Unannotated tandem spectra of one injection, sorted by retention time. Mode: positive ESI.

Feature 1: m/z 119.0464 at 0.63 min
91.0535 32
96.9935 8
116.9674 9
119.0489 100

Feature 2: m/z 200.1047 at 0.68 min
84.0445 44
86.0708 38
109.0611 44
128.0690 36
139.0726 40
154.1009 30
155.1009 23
156.0624 42
158.9588 23
167.0665 34
170.9346 33
171.0860 36
182.0477 29
182.0888 100
183.0993 49
195.9643 29

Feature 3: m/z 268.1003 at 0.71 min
86.0963 4
96.0840 4
113.0919 4
119.0869 8
121.0631 4
124.0846 4
136.0601 100
137.0336 5
137.0628 8
138.0929 5
148.1143 4
150.0527 8
151.0804 4
152.0707 4
152.9704 4
159.0327 3
162.1324 3
167.1011 4
170.9985 4
179.0513 4
182.2090 6
182.9807 4
189.0433 5
198.9805 12
200.9950 6
210.0700 4
214.9741 5
216.9896 9
222.0202 5
233.1447 5
234.9914 5
244.9779 8
244.9983 8
258.0265 5
268.1021 28

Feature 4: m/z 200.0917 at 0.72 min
106.9874 22
114.0709 40
117.9337 26
125.0659 29
126.0517 19
128.9453 25
131.0314 31
140.0681 23
140.9927 18
154.0953 100
156.0677 24
164.0358 22
177.0298 18
182.0861 77
183.0991 26
198.0856 27

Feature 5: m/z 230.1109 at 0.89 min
77.0364 7
84.9568 7
113.0222 6
113.0957 5
126.0585 14
136.0899 9
144.0633 5
157.0076 5
169.0997 7
171.0053 8
181.0165 8
183.0375 8
186.0342 9
188.1294 6
193.1175 5
197.0145 6
198.0582 12
200.1021 6
203.0266 8
209.0423 8
212.0997 13
219.0306 5
230.1117 100

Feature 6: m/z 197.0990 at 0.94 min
83.0470 18
96.0423 100
101.0590 46
119.0591 7
152.0802 16
152.9476 6
169.9252 9
178.0417 5
179.1058 5
181.0151 7
192.9808 5
197.0982 19

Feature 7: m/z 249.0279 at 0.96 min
97.0228 9
115.0050 6
115.9752 9
123.0390 5
133.0152 7
133.0462 9
137.0224 9
151.0270 5
153.0593 7
157.1389 12
158.9983 6
159.0355 22
160.0791 10
176.9946 6
177.0421 51
177.1146 7
184.0318 7
184.0524 8
191.0761 7
195.0495 13
203.0241 9
208.0182 6
208.0568 7
210.9162 7
212.0915 6
213.0740 7
220.9909 7
221.0317 100
222.0374 8
223.0378 8
231.0767 6
239.0397 29
249.0296 23

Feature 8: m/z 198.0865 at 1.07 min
79.0500 11
121.0460 10
126.0520 27
136.0583 9
138.0629 11
138.9492 7
139.0723 7
139.1740 12
140.0681 7
152.0785 51
152.9515 7
156.1060 13
169.0734 11
174.0308 11
176.9707 7
179.0027 9
180.1103 12
198.0853 100

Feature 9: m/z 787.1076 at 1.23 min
393.9763 4
475.9789 3
540.0092 10
622.0294 100
623.0265 17
624.0281 6

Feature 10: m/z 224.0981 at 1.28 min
97.0447 5
112.0486 16
114.0646 9
128.9890 7
138.0902 5
159.9643 4
161.0717 5
164.0778 11
165.0579 7
166.0885 9
172.0580 8
177.0997 4
177.9528 4
178.0815 12
206.0614 5
206.0898 100
207.0597 9
207.0949 11
208.0347 10
216.2612 4
224.1002 15

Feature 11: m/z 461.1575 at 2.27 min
98.0227 7
99.0793 8
114.0634 7
116.0683 7
129.0618 7
130.0237 10
133.1073 7
136.0633 7
143.0681 15
159.0615 9
170.0502 9
175.0903 18
185.0695 12
216.9215 7
227.1039 9
235.1627 11
240.0710 7
242.0711 7
247.1255 7
253.0641 100
254.0658 14
265.1457 7
283.0857 8
285.1029 10
287.0731 7
299.0779 7
308.1281 9
314.1075 8
334.6721 9
348.0410 9
357.1736 7
374.3097 9
402.1534 8
417.1861 7
444.1704 8
459.1984 13

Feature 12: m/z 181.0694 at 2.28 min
82.0710 8
83.0600 4
97.9669 7
109.0217 8
123.0398 6
131.0526 9
134.9397 6
135.0899 6
137.9602 6
138.0689 4
155.0789 6
157.9712 6
158.0446 7
162.0155 7
163.0600 6
163.0892 5
168.0550 15
171.1178 8
176.9872 5
177.9788 6
181.0695 100

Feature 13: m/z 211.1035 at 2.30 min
80.0478 4
83.0475 5
89.0601 14
95.0572 4
103.0322 4
108.0420 4
109.0812 10
110.0527 4
113.0046 6
119.0705 5
124.0758 6
125.1031 3
129.1107 6
133.0822 17
134.0880 6
146.0587 5
147.0888 5
148.0703 4
148.1118 4
155.0829 7
164.0674 4
164.1027 5
166.0443 4
168.0876 4
175.0886 6
177.1122 4
182.0969 6
184.0567 4
185.1003 5
193.0894 6
194.0827 5
195.0980 6
195.1226 100
211.1057 29

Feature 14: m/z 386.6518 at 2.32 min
84.0430 9
86.0927 4
96.0424 7
97.0255 7
116.0707 7
121.0257 5
126.0540 64
127.0368 10
137.0457 4
138.0513 100
141.0691 4
144.0643 24
152.0585 4
164.0470 5
168.0641 32
186.0720 13
187.0759 6
190.1254 5
204.0531 4
204.0858 59
206.0915 5
213.0063 5
215.1394 5
222.0948 14
235.1060 4
236.1326 4
255.1451 5
260.0457 5
276.1055 45
277.1099 13
294.1115 6
308.1217 4
369.1501 5
370.1143 7
384.2190 6
385.1007 4

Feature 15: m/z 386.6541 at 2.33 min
96.0439 10
110.0663 16
114.0508 9
114.0893 10
126.0551 40
127.0908 10
138.0529 100
139.0576 15
144.0688 20
147.1207 9
148.0621 10
152.0658 10
162.0871 10
168.0654 32
176.0674 9
186.0768 33
188.0545 10
204.0852 49
211.1143 15
212.1031 10
213.1196 12
223.1008 9
227.0596 11
243.0826 9
252.0709 11
260.1589 10
263.1416 10
269.0787 10
276.1067 29
294.1083 14
324.1315 10
334.1077 11
343.1947 10
344.1839 11
353.6594 12
369.1778 13

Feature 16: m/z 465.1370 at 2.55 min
123.9713 3
169.0123 3
178.0869 3
189.0798 4
192.0909 4
193.0434 3
194.0602 3
197.0784 4
203.0453 3
209.0959 4
223.0909 3
227.1002 3
232.0973 3
240.1045 4
243.0408 4
245.0381 5
248.0612 5
252.1049 5
260.0315 4
263.0623 3
281.2917 6
283.1105 7
285.1458 3
287.1330 6
293.9908 3
305.1461 7
327.2137 3
350.1828 3
351.1589 5
360.0022 5
385.1411 4
406.4918 3
431.0916 3
462.1922 7
463.2077 6
465.1368 100

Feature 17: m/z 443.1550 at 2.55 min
89.0569 10
133.0838 12
141.1009 9
147.0267 9
153.1327 9
159.0607 10
163.0605 9
163.0765 9
168.0855 11
180.0987 10
182.8294 15
185.1285 9
196.0652 10
205.0753 13
213.1159 14
214.1115 9
223.1150 9
239.1396 9
244.0858 9
279.1411 17
313.1934 8
317.0321 10
322.1321 10
349.1827 71
350.1799 11
356.1230 11
364.1560 9
365.1418 9
379.1910 30
398.2397 17
401.0616 10
424.1633 9
425.1535 12
426.1960 9
441.1657 10
443.1558 100

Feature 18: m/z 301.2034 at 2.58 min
89.0583 30
133.0842 29
177.1097 11
195.1212 3
283.1732 100
284.1768 12

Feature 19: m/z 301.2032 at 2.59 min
89.0583 29
133.0839 29
177.1100 13
283.1732 100
284.1763 12

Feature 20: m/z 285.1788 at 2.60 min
87.0435 3
89.0584 100
90.0613 14
133.0841 62
134.0870 22
177.1086 16
178.1135 9
195.1212 9
239.1456 4
283.1736 33
285.1767 8

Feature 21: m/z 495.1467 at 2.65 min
74.9579 4
95.0116 3
95.0474 3
120.0768 3
140.0590 3
148.0734 4
151.0327 3
159.0803 3
164.0802 4
175.0838 3
179.1143 3
183.1127 3
184.1080 3
199.9664 3
201.1242 4
223.0519 3
234.0468 3
239.0275 3
243.1157 3
245.0865 3
255.1259 3
273.0902 3
292.0633 3
295.1099 3
302.1475 3
304.1138 3
348.1602 3
367.2104 3
375.1985 11
377.2030 3
455.1376 3
456.2116 3
492.2218 3
493.1548 3
493.2315 4
495.1495 100

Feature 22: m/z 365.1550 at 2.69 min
305.1534 12
363.1608 100
365.1555 54

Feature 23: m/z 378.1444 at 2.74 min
261.1296 7
319.1352 82
320.1368 13
378.1438 100

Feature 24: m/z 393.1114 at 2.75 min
81.0326 6
95.0832 6
114.0487 7
127.0744 5
138.0761 6
159.0865 6
170.0471 5
178.9773 9
189.0428 15
203.0564 6
211.1112 11
212.0602 5
225.0479 6
232.1414 6
233.0636 5
234.0716 6
260.1162 6
263.0298 6
265.0957 10
268.1133 6
269.1104 6
270.9629 7
288.9778 7
305.1161 6
305.1503 5
306.1572 10
309.1769 10
319.1353 12
335.1057 8
335.1956 8
352.1294 7
374.1738 9
390.1090 8
391.1551 20
391.1929 70
393.1093 100

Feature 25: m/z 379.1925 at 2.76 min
319.1360 13
377.1405 100
379.1933 9

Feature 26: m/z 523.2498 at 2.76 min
81.0640 7
89.0613 16
153.0290 17
153.0852 7
179.0715 6
224.1393 8
246.0985 7
251.1129 9
265.1318 7
276.1377 6
298.1548 7
320.0483 6
329.1357 13
334.1799 6
337.1554 6
340.1053 9
350.1238 10
352.1254 10
361.2089 9
371.2299 26
372.2362 9
383.1823 7
435.2184 12
437.2394 15
447.4523 6
452.2444 9
465.6502 7
469.2292 8
481.2272 7
505.2311 20
507.2737 7
517.2120 8
520.3076 11
521.1719 16
521.2853 18
523.2427 100

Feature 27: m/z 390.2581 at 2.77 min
89.0584 34
133.0841 33
177.1102 20
205.0894 9
221.1367 5
283.1736 3
327.1998 4
371.2260 100
372.2294 21
373.2324 4
388.2524 16

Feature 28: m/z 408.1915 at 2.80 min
349.1821 52
350.1878 11
408.1912 100

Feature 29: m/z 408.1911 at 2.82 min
349.1826 50
350.1853 9
408.1912 100

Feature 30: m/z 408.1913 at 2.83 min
300.1536 3
349.1811 52
350.1844 13
351.1942 3
408.1910 100

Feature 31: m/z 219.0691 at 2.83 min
94.0150 4
109.1027 6
115.0001 3
121.0641 3
124.0283 3
131.0362 3
137.0955 5
139.0488 19
146.0412 31
148.0543 4
149.0708 4
155.1037 3
157.0759 3
158.0815 3
159.0489 9
161.0624 15
164.1164 4
168.0524 34
169.0477 5
174.0523 3
181.0331 4
181.0561 3
190.0652 29
196.0569 5
201.0412 3
203.0240 3
207.0488 5
219.0699 100

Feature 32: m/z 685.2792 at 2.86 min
89.0584 18
133.0843 25
156.0095 7
177.1103 9
221.1377 3
271.0305 11
415.2525 100
416.2553 22

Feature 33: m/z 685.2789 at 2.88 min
89.0582 15
133.0840 22
156.0095 8
177.1105 10
271.0307 11
415.2521 100
416.2559 19
417.2589 3

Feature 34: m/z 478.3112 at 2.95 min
87.0425 3
89.0583 47
133.0843 46
177.1103 25
221.1368 8
249.1164 9
265.1631 4
371.2260 3
459.2795 100
460.2827 23
461.2838 5
476.3062 52
478.3104 3

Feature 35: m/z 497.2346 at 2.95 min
114.0655 1
125.0770 1
136.0758 1
195.1134 1
211.1424 1
215.1204 1
249.1130 1
264.1165 1
282.1711 1
341.1826 1
366.1514 1
398.2126 1
426.8083 1
459.2781 1
470.4917 1
472.7646 1
479.7337 1
495.2401 5
497.2351 100

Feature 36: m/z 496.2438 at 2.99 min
437.2353 58
438.2375 9
496.2444 100

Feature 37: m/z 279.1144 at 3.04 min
89.0600 13
120.0797 25
121.0822 8
138.0307 10
139.0344 15
140.0282 7
145.0821 8
147.0360 50
158.9757 11
160.0468 8
160.9896 22
161.0443 8
166.0930 18
176.9870 19
178.9970 9
182.0570 32
189.0620 7
195.9993 8
202.9963 12
204.0694 49
205.0132 22
205.0901 7
206.0174 15
214.0786 7
223.0241 11
226.0800 15
231.0325 8
233.0802 7
235.0878 8
249.0424 12
257.0992 14
270.1293 8
279.1151 100

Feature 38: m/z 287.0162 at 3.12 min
92.0488 23
108.0423 42
109.0444 3
130.0145 6
131.0610 3
132.0107 7
133.0835 6
156.0090 100
157.0112 14
158.0058 10
188.1006 3
219.0758 4
221.1369 3
285.0161 16
285.1491 20
287.0164 33

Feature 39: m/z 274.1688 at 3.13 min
80.0528 13
84.0790 4
89.0584 100
90.0639 7
102.0674 31
108.0417 4
111.0713 19
117.0908 6
120.0791 7
124.0775 29
133.0860 99
135.0382 4
139.0275 6
141.9518 4
145.0273 4
147.0473 5
150.0764 6
155.0952 16
164.1063 7
168.1087 5
173.0777 5
177.1133 19
187.1015 7
191.1060 5
199.1241 6
202.0890 6
212.1994 4
216.0684 7
217.0695 5
233.0667 5
239.1502 4
242.0888 5
257.0508 6
258.1125 4
272.1803 4
274.1707 12

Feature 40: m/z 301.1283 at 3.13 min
83.0887 15
89.0606 24
102.0149 16
110.0716 18
115.9491 20
116.9611 29
117.0500 15
138.0312 41
143.1167 18
146.0392 35
147.0358 76
148.0344 16
160.0443 50
161.0489 16
165.0663 18
169.0624 15
177.0482 17
180.0941 15
181.0585 45
182.0562 100
190.0406 17
203.0730 26
204.0690 55
205.0114 68
206.1711 18
218.1022 21
221.0437 25
225.0877 17
235.0910 31
257.1027 17
263.0728 17
274.1230 16
277.1778 16
285.1875 21
293.0642 16
301.1247 76

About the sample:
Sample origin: Homo sapiens
Acquired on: maXis
Study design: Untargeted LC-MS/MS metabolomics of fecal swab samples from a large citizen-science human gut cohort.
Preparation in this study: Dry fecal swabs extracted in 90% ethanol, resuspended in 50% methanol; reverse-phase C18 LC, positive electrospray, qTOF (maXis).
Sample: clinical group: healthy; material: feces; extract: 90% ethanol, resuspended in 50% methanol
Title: AmericanGut3K dataset
Keywords: Fecal
Accession: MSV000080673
